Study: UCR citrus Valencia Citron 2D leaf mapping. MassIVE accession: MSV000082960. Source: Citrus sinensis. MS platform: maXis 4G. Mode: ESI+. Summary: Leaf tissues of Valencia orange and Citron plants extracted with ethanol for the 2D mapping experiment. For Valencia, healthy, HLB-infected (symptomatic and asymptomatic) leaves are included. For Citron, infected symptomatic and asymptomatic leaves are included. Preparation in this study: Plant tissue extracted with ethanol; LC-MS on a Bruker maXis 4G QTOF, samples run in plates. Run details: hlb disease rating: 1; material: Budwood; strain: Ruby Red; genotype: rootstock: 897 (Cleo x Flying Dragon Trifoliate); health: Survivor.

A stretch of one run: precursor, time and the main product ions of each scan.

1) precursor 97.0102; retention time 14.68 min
84.0049=9.17;
87.0042=100.00;
88.0059=10.55;
97.0097=22.47

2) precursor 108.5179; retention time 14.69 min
78.0003=8.78;
86.0059=4.79;
87.0044=100.00;
92.9491=3.53;
95.0125=5.93;
96.0096=79.25;
97.0107=11.86;
98.0139=44.46;
105.0153=13.00;
106.0167=9.92

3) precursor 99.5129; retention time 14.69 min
74.9409=12.00;
78.9931=5.26;
83.9956=5.90;
87.0041=54.54;
88.0054=65.28;
89.0017=10.31;
90.9469=5.47;
96.0098=100.00;
97.0110=91.60;
98.0092=7.79

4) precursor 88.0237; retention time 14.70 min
77.9994=29.84;
79.0198=11.05;
85.0067=10.50;
86.0063=100.00

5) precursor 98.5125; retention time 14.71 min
74.9378=5.54;
86.0073=9.86;
86.1068=7.09;
87.0042=100.00;
88.0050=15.58;
90.9485=7.27;
95.0175=6.23;
96.0094=94.63;
97.0094=43.26

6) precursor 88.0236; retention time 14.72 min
77.9979=29.81;
85.0060=14.22;
86.0066=100.00

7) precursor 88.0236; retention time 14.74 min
77.9978=20.60;
81.9371=5.88;
85.0053=11.76;
86.0072=100.00

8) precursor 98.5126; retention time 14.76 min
77.9956=2.28;
86.0066=2.17;
87.0052=90.58;
88.9525=2.39;
90.9478=6.20;
95.0163=2.39;
96.0098=100.00;
97.0104=7.78

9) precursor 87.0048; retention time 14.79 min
77.9996=52.63;
85.0067=54.41;
87.0050=100.00

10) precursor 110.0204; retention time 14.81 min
77.9995=8.40;
86.0083=3.01;
87.0046=100.00;
96.0096=60.11;
97.0099=3.75;
98.0147=6.77;
99.0132=20.31;
99.9488=2.53;
105.0150=5.31;
110.0205=4.23

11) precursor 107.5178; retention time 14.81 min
77.0013=6.95;
86.0077=100.00;
87.0029=6.68;
95.0133=79.93;
97.9341=5.08;
98.0143=13.64

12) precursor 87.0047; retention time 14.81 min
77.9982=75.61;
87.0039=100.00

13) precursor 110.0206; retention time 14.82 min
77.9995=8.94;
86.0077=4.01;
87.0046=100.00;
95.0122=4.17;
96.0101=67.58;
97.0103=3.52;
98.0152=8.80;
99.0131=23.27;
105.0155=8.12;
110.0201=9.55

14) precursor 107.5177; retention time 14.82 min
78.0000=26.61;
86.0070=81.20;
86.0997=11.01;
87.0060=17.90;
88.9542=9.63;
95.0115=100.00;
96.0080=25.68;
98.0142=10.55;
104.0223=22.02;
105.0150=15.60

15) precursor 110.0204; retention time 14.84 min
77.9992=7.54;
86.0070=4.68;
87.0047=100.00;
95.0126=4.02;
96.0098=72.46;
98.0148=10.90;
99.0135=33.76;
105.0150=9.39;
108.0193=4.06;
110.0204=9.36

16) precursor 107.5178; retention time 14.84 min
85.9619=9.72;
86.0064=100.00;
87.0045=36.57;
88.0228=8.86;
95.0119=85.99;
96.0102=28.86;
97.9455=5.43;
99.0147=14.28;
104.0110=10.86;
105.0149=14.00

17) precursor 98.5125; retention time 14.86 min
77.9987=8.51;
86.0068=4.84;
87.0044=85.64;
90.9471=6.14;
95.0133=5.16;
96.0097=100.00;
97.0106=3.70

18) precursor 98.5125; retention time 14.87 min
77.9996=9.36;
86.0054=2.68;
86.9213=2.24;
87.0046=100.00;
90.9478=7.73;
95.0116=5.80;
96.0096=93.75

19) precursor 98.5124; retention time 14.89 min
77.9999=8.71;
86.0080=6.03;
87.0046=91.46;
90.9467=8.65;
95.0117=7.43;
96.0094=100.00;
97.0096=3.16

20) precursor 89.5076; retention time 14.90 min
78.0003=5.62;
86.0064=7.55;
87.0048=100.00

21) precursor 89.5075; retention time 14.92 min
77.9998=3.31;
86.0066=5.39;
87.0045=100.00

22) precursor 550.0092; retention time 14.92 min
113.9643=5.13;
115.9594=12.56;
133.9708=18.97;
151.9796=4.68;
525.9872=10.19;
526.4990=6.49;
526.9916=100.00;
527.4943=20.37;
538.4999=18.69;
538.9965=4.35

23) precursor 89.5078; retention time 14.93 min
77.9995=5.95;
86.0060=6.90;
87.0045=100.00

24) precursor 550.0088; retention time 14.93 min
115.9602=13.71;
133.9701=31.05;
175.9867=6.45;
247.9321=12.48;
525.9939=8.23;
526.9916=100.00;
527.4922=33.59;
527.9929=9.87;
537.4921=4.66;
538.5040=8.02

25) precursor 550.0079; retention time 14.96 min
133.9719=17.99;
309.8963=8.23;
510.1860=9.15;
524.3431=9.75;
525.9956=9.15;
526.9992=100.00;
527.5005=40.23;
530.6414=9.75;
537.5030=14.94;
538.5004=57.91

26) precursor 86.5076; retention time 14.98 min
77.9991=32.25;
84.9599=100.00

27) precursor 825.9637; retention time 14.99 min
247.9330=12.21;
265.9108=12.98;
355.9047=17.94;
403.6668=12.60;
469.9123=29.39;
581.9189=19.47;
581.9539=17.18;
693.9411=27.86;
695.9605=14.50;
825.9614=100.00

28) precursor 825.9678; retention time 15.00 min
75.0048=12.45;
164.9604=11.32;
264.8781=15.10;
281.9139=12.07;
299.9269=11.70;
335.9129=18.87;
447.9095=15.47;
581.9330=35.08;
693.9422=21.51;
825.9648=100.00

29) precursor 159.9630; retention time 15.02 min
90.9473=68.21;
97.9692=79.93;
111.9682=31.76;
113.9623=52.49;
114.9708=81.25;
128.9501=100.00;
131.9728=63.87;
135.9449=96.34;
146.9611=77.93;
153.9542=73.93
